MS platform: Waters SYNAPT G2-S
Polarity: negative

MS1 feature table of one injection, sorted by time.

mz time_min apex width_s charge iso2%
162.023 5.89 7.0e2 10 - -
823.320 5.89 7.0e2 5 - -
423.076 5.89 6.2e2 8 - -
351.992 5.89 6.2e2 8 - -
346.037 5.89 4.8e2 8 - -
323.024 5.89 4.1e2 9 - -
471.088 5.89 2.9e2 9 - -
801.338 5.91 3.0e3 5 1 -
589.116 5.91 2.6e3 5 - -
303.145 5.91 2.5e3 5 - -
413.182 5.91 2.4e3 6 1 -
403.198 5.91 1.8e3 6 - -
725.353 5.91 1.8e3 6 1 -
333.156 5.91 1.4e3 7 - -
449.110 5.91 1.3e3 5 - -
381.159 5.91 1.2e3 3 - -
229.145 5.91 1.1e3 5 - -
378.160 5.91 8.8e2 14 - -
797.162 5.91 8.4e2 10 - -
406.193 5.91 4.9e2 5 - -
409.150 5.91 3.3e2 22 - -
211.134 5.91 3.2e2 12 - -
279.124 5.91 3.2e2 5 - -
525.238 5.91 3.2e2 6 - -
445.246 5.92 4.1e3 4 1 -
367.050 5.92 3.1e3 9 1 -
427.162 5.92 2.6e3 4 - -
445.209 5.92 2.1e3 5 - -
318.139 5.92 1.9e3 8 1 -
389.183 5.92 1.3e3 9 - -
268.156 5.92 1.2e3 7 - -
390.197 5.92 1.2e3 4 - -
397.189 5.92 1.0e3 9 - -
363.204 5.92 9.8e2 4 - -
508.224 5.92 8.9e2 4 - -
325.128 5.92 7.8e2 9 - -
227.129 5.92 7.1e2 11 - -
295.156 5.92 5.2e2 8 - -
655.309 5.92 3.7e2 9 - -
287.058 5.92 3.4e2 24 - -
320.152 5.94 4.3e3 3 1 -
284.151 5.94 2.9e3 7 - -
387.168 5.94 2.8e3 5 - -
407.174 5.94 1.5e3 5 - -
392.173 5.94 1.3e3 5 - -
242.140 5.94 1.1e3 3 - -
263.130 5.94 5.4e2 13 - -
357.156 5.94 4.4e2 10 - -
175.025 5.96 5.3e3 4 - -
755.169 5.96 3.5e3 3 - -
358.134 5.96 3.1e3 6 - -
429.214 5.96 2.9e3 5 - -
113.024 5.96 2.3e3 4 - -
373.188 5.96 1.9e3 5 - -
439.189 5.96 1.9e3 4 - -
332.118 5.96 1.6e3 7 - -
397.098 5.96 1.6e3 7 1 -
453.178 5.96 1.1e3 7 - -
321.092 5.96 1.0e3 10 1 -
281.103 5.96 7.5e2 5 - -
399.169 5.96 4.6e2 18 - -
165.019 5.96 3.7e2 6 - -
368.050 5.96 3.6e2 5 - -
418.220 5.96 3.3e2 15 - -
271.061 5.98 4.2e3 9 1 -
303.218 5.98 3.8e3 4 - -
481.163 5.98 3.8e3 4 - -
291.145 5.98 3.7e3 5 1 -
281.140 5.98 2.8e3 11 - -
367.014 5.98 1.9e3 9 1 -
239.070 5.98 1.9e3 4 - -
183.103 5.98 1.7e3 6 - -
359.136 5.98 1.5e3 4 - -
285.066 5.98 1.5e3 10 1 -
441.180 5.98 1.5e3 5 - -
359.172 5.98 1.4e3 4 - -
463.164 5.98 1.4e3 4 - -
164.072 5.98 1.1e3 18 - -
301.039 5.98 9.0e2 4 - -
403.162 5.98 8.7e2 4 - -
359.012 5.98 8.5e2 9 - -
392.993 5.98 8.2e2 8 - -
240.124 5.98 6.5e2 6 - -
405.214 5.98 6.0e2 7 - -
391.156 5.98 3.8e2 6 - -
156.003 5.98 3.5e2 4 - -
267.124 5.99 3.1e3 4 - -
388.181 5.99 2.7e3 7 - -
155.108 5.99 2.5e3 4 - -
364.181 5.99 2.3e3 6 1 -
545.150 5.99 1.2e3 4 - -
154.006 5.99 1.1e3 6 - -
250.112 5.99 9.2e2 8 - -
291.090 5.99 8.7e2 15 - -
137.097 5.99 8.4e2 4 - -
444.172 5.99 8.3e2 10 - -
197.997 5.99 7.6e2 6 - -
315.182 5.99 7.0e2 6 - -
497.078 5.99 6.0e2 9 - -
290.106 5.99 4.9e2 8 - -
443.232 5.99 3.6e2 11 - -
197.155 6.01 1.8e3 5 - -
513.073 6.01 1.3e3 44 - -
285.172 6.01 1.3e3 4 - -
461.111 6.01 1.3e3 6 - -
401.182 6.01 1.0e3 5 - -
267.160 6.01 8.2e2 6 - -
199.996 6.01 8.0e2 6 - -
344.155 6.01 6.8e2 13 - -
313.166 6.01 5.9e2 8 - -
230.140 6.01 5.8e2 5 - -
529.067 6.01 4.6e2 35 - -
411.167 6.01 3.8e2 17 - -
321.011 6.01 3.5e2 12 - -
694.295 6.01 3.2e2 4 - -
229.018 6.03 4.5e3 9 1 -
495.226 6.03 4.2e3 6 1 -
525.036 6.03 2.9e3 22 - -
415.198 6.03 2.7e3 5 - -
409.188 6.03 2.5e3 5 - -
346.134 6.03 2.0e3 7 1 -
463.126 6.03 2.0e3 6 1 -
200.129 6.03 1.2e3 5 - -
284.151 6.03 1.1e3 5 - -
269.140 6.03 1.1e3 11 - -
319.050 6.03 8.1e2 16 - -
245.140 6.03 7.9e2 7 - -
283.119 6.03 6.4e2 13 - -
342.138 6.03 6.3e2 11 - -
321.746 6.03 6.3e2 3 - -
442.992 6.03 5.0e2 7 - -
381.029 6.03 3.8e2 26 - -
559.116 6.03 3.5e2 27 - -
440.994 6.04 4.5e3 6 - -
263.006 6.04 3.8e3 10 1 9
343.027 6.04 2.6e3 9 1 -
431.229 6.04 1.9e3 6 - -
273.171 6.04 1.8e3 7 - -
135.045 6.04 1.6e3 9 - -
389.033 6.04 1.4e3 6 - -
364.998 6.04 1.4e3 7 - -
341.125 6.04 1.4e3 15 - -
121.029 6.04 1.4e3 8 - -
379.014 6.04 1.3e3 6 - -
404.997 6.04 1.2e3 7 - -
149.061 6.04 1.1e3 9 - -
255.160 6.04 9.0e2 5 - -
119.050 6.04 7.8e2 7 - -
283.154 6.04 7.3e2 5 - -
285.040 6.04 7.3e2 9 - -
201.023 6.04 7.2e2 9 - -
367.176 6.04 6.8e2 7 - -
359.001 6.04 6.3e2 9 - -
643.097 6.04 6.1e2 5 - -
147.045 6.04 5.8e2 10 - -
346.170 6.04 5.7e2 6 - -
353.035 6.04 4.8e2 8 - -
327.110 6.04 4.7e2 12 - -
321.553 6.04 4.1e2 5 - -
321.631 6.04 3.9e2 7 - -
475.089 6.07 5.4e3 4 - -
385.187 6.07 2.3e3 7 - -
299.057 6.07 2.2e3 5 - -
733.255 6.07 2.0e3 5 - -
375.203 6.07 1.7e3 6 - -
303.218 6.07 1.4e3 6 - -
393.066 6.07 1.0e3 18 - -
459.226 6.07 8.8e2 5 - -
404.174 6.07 8.3e2 5 - -
245.049 6.07 7.9e2 16 - -
455.192 6.07 7.5e2 18 - -
507.152 6.09 3.0e3 5 1 -
317.197 6.09 1.5e3 5 - -
457.208 6.09 1.3e3 7 - -
270.171 6.09 1.0e3 7 - -
386.164 6.09 3.9e2 10 - -
698.810 6.11 1.1e3 8 - -
394.069 6.11 4.5e2 5 - -
213.113 6.12 3.7e3 3 - -
459.213 6.12 9.9e2 6 - -
479.849 6.12 4.8e2 5 - -
438.819 6.14 1.2e3 4 3 -
459.256 6.14 9.5e2 4 - -
459.133 6.14 8.9e2 5 - -
459.284 6.14 8.6e2 6 - -
459.571 6.14 7.7e2 6 - -
441.215 6.14 6.7e2 11 - -
439.077 6.14 6.2e2 5 - -
459.380 6.14 5.2e2 6 - -
717.777 6.14 4.9e2 6 - -
458.231 6.14 4.8e2 6 - -
479.195 6.14 4.1e2 8 - -
434.999 6.14 3.9e2 6 - -
459.339 6.16 1.3e3 6 - -
438.934 6.16 9.0e2 6 - -
459.367 6.16 7.3e2 6 - -
458.171 6.16 6.8e2 4 - -
690.046 6.16 6.0e2 5 - -
479.646 6.16 5.3e2 6 - -
924.924 6.16 4.0e2 6 - -
438.839 6.18 9.6e2 6 - -
439.060 6.18 9.2e2 7 - -
459.410 6.18 8.6e2 9 - -
459.306 6.18 7.9e2 6 - -
438.098 6.18 7.7e2 6 - -
690.357 6.18 6.9e2 9 - -
438.978 6.18 6.9e2 9 - -
439.103 6.18 5.9e2 6 - -
439.277 6.18 4.9e2 9 - -
718.216 6.18 4.4e2 4 - -
698.309 6.19 1.5e3 5 - -
439.143 6.19 6.7e2 6 - -
439.289 6.19 5.8e2 4 - -
381.159 6.21 4.4e3 5 - -
273.171 6.21 4.0e3 5 - -
431.229 6.21 2.7e3 4 - -
495.225 6.23 2.2e3 6 1 -
489.106 6.23 1.9e3 9 - -
489.069 6.26 3.5e3 6 - -
285.170 6.26 8.7e2 4 - -
379.015 6.26 4.1e2 16 - -
210.113 6.27 3.7e3 7 - -
392.136 6.27 2.7e3 5 1 -
475.125 6.27 2.5e3 4 - -
411.204 6.27 2.2e3 8 1 -
301.202 6.27 2.0e3 3 - -
419.230 6.27 1.9e3 7 - -
255.160 6.27 1.8e3 6 - -
347.172 6.27 1.7e3 5 - -
425.183 6.27 1.3e3 11 - -
417.213 6.27 1.3e3 9 - -
426.163 6.27 7.0e2 5 - -
284.149 6.27 6.0e2 6 - -
269.176 6.27 5.8e2 9 - -
299.149 6.27 4.0e2 7 - -
330.056 6.29 5.0e3 3 - -
356.153 6.29 4.9e3 5 1 -
445.245 6.29 2.6e3 4 - -
292.122 6.29 1.8e3 7 - -
499.179 6.29 5.3e2 10 - -
297.113 6.29 4.0e2 5 - -
113.024 6.31 3.3e3 8 - -
371.133 6.31 2.6e3 3 - -
423.128 6.31 2.2e3 3 - -
475.090 6.31 2.1e3 4 - -
399.167 6.31 1.5e3 4 - -
351.183 6.31 6.8e2 7 - -
497.075 6.31 6.1e2 18 - -
532.223 6.31 3.8e2 7 - -
445.208 6.31 3.7e2 13 - -
525.235 6.32 5.5e3 4 1 -
337.132 6.32 4.3e3 6 - -
411.167 6.32 2.9e3 4 1 -
429.178 6.32 2.8e3 5 1 -
348.148 6.32 2.4e3 5 - -
385.187 6.32 2.1e3 6 - -
271.155 6.32 2.0e3 10 - -
307.031 6.32 9.1e2 6 - -
427.162 6.32 8.8e2 5 - -
329.161 6.34 3.7e3 3 - -
212.129 6.34 3.1e3 6 1 -
285.077 6.34 3.0e3 3 - -
375.203 6.34 2.0e3 4 - -
196.097 6.34 1.6e3 5 - -
271.051 6.34 1.1e3 9 - -
413.182 6.34 9.5e2 12 - -
433.208 6.34 8.1e2 14 - -
256.155 6.34 6.9e2 4 - -
243.033 6.34 6.4e2 7 - -
443.192 6.34 4.8e2 9 - -
441.086 6.34 4.1e2 11 - -
443.229 6.34 3.8e2 10 - -
467.192 6.34 3.6e2 4 - -
175.024 6.36 4.6e3 7 1 -
200.129 6.36 3.5e3 4 - -
297.171 6.36 2.9e3 4 - -
334.167 6.36 1.9e3 6 - -
447.122 6.36 1.7e3 6 - -
407.172 6.36 1.4e3 4 - -
489.104 6.36 1.3e3 3 - -
455.194 6.36 1.1e3 5 - -
361.186 6.36 5.9e2 13 - -
274.110 6.36 4.1e2 4 - -
346.171 6.36 3.7e2 7 - -
304.122 6.38 3.1e3 3 - -
215.129 6.38 2.5e3 5 - -
193.035 6.38 1.3e3 5 - -
399.203 6.38 1.2e3 4 - -
418.227 6.38 7.6e2 5 - -
399.128 6.38 7.4e2 6 - -
240.124 6.38 4.6e2 8 - -
485.241 6.38 4.5e2 10 - -
276.127 6.38 4.2e2 4 - -
472.256 6.39 4.9e3 4 - -
337.039 6.39 4.3e3 13 1 -
364.181 6.39 3.6e3 5 - -
719.317 6.39 3.0e3 6 - -
470.187 6.39 2.6e3 5 1 -
457.208 6.39 2.5e3 7 - -
512.269 6.39 2.2e3 6 1 -
358.133 6.39 2.2e3 6 - -
344.154 6.39 1.4e3 7 - -
459.224 6.39 1.4e3 5 - -
389.182 6.39 1.4e3 10 - -
255.066 6.39 1.3e3 3 - -
349.133 6.39 8.8e2 7 - -
386.165 6.39 8.3e2 10 - -
247.010 6.39 4.4e2 7 - -
414.187 6.39 4.4e2 10 - -
268.156 6.39 4.0e2 15 - -
403.199 6.39 3.9e2 27 - -
481.213 6.39 3.4e2 7 - -
249.116 6.41 1.7e3 9 - -
270.171 6.41 1.5e3 8 - -
263.130 6.41 1.3e3 6 - -
393.030 6.41 1.2e3 10 - -
163.039 6.41 1.2e3 5 - -
235.135 6.41 8.8e2 7 - -
327.145 6.41 7.7e2 6 - -
317.145 6.41 7.0e2 9 - -
359.162 6.41 4.8e2 6 - -
319.028 6.41 4.0e2 11 - -
397.190 6.41 3.3e2 10 - -
161.100 6.44 5.2e3 4 - -
461.108 6.44 5.0e3 4 - -
364.998 6.44 1.5e3 14 - -
281.139 6.44 1.4e3 9 - -
423.167 6.44 1.4e3 5 - -
367.177 6.44 1.4e3 8 - -
431.227 6.44 1.2e3 6 1 -
362.164 6.44 1.2e3 8 - -
388.180 6.44 9.3e2 14 - -
213.022 6.44 7.4e2 10 - -
447.210 6.44 7.0e2 9 - -
389.218 6.44 6.8e2 16 - -
433.246 6.44 6.7e2 5 - -
313.072 6.44 4.9e2 10 - -
378.011 6.44 4.6e2 9 - -
527.086 6.44 4.2e2 8 - -
293.140 6.44 3.3e2 8 - -
247.135 6.44 3.1e2 14 - -
283.061 6.46 4.4e3 3 - -
473.074 6.46 3.9e3 7 - -
267.030 6.46 2.9e3 3 - -
268.037 6.46 1.6e3 5 - -
515.158 6.46 1.6e3 5 - -
437.146 6.46 8.8e2 6 - -
421.162 6.46 8.1e2 10 - -
421.149 6.46 8.0e2 6 - -
370.986 6.46 7.7e2 6 - -
527.051 6.46 5.7e2 18 - -
411.076 6.46 5.1e2 11 - -
348.185 6.46 3.6e2 7 - -
261.116 6.46 3.6e2 19 - -
427.198 6.47 3.9e3 5 1 -
267.124 6.47 1.5e3 4 - -
345.149 6.47 1.3e3 9 - -
299.186 6.47 1.1e3 7 - -
258.171 6.47 9.2e2 10 - -
244.099 6.47 7.9e2 4 - -
350.202 6.47 7.8e2 10 - -
536.253 6.47 5.9e2 4 - -
487.255 6.47 4.4e2 6 - -
382.194 6.47 2.9e2 7 - -
356.154 6.49 3.8e3 4 1 -
369.122 6.49 1.1e3 4 - -
279.124 6.49 9.4e2 22 - -
309.135 6.49 8.9e2 4 - -
284.150 6.49 5.9e2 15 - -
383.046 6.49 4.7e2 13 - -
443.230 6.49 4.1e2 27 - -
390.195 6.49 3.8e2 11 - -
215.129 6.51 5.5e3 4 - -
288.091 6.51 1.3e3 5 - -
222.114 6.51 9.9e2 5 - -
359.167 6.51 8.3e2 4 - -
362.071 6.51 8.1e2 6 - -
465.218 6.51 7.9e2 8 - -
453.215 6.51 7.6e2 4 - -
391.199 6.51 6.2e2 12 - -
315.182 6.51 5.9e2 9 - -
349.204 6.51 5.5e2 9 - -
431.193 6.51 4.5e2 18 - -
283.118 6.52 1.7e3 13 - -
255.160 6.52 1.4e3 11 - -
265.108 6.52 1.1e3 5 - -
313.165 6.52 7.7e2 15 - -
367.050 6.52 7.4e2 21 - -
343.214 6.52 5.6e2 11 - -
180.912 6.52 4.2e2 14 - -
527.037 6.52 3.9e2 5 - -
467.194 6.54 4.9e3 4 - -
256.156 6.54 3.0e3 4 - -
475.090 6.54 1.9e3 5 - -
397.149 6.54 1.9e3 3 - -
419.230 6.54 1.7e3 5 - -
385.187 6.54 1.5e3 4 - -
295.155 6.54 1.5e3 5 - -
201.113 6.54 1.3e3 5 - -
181.123 6.54 7.5e2 6 - -
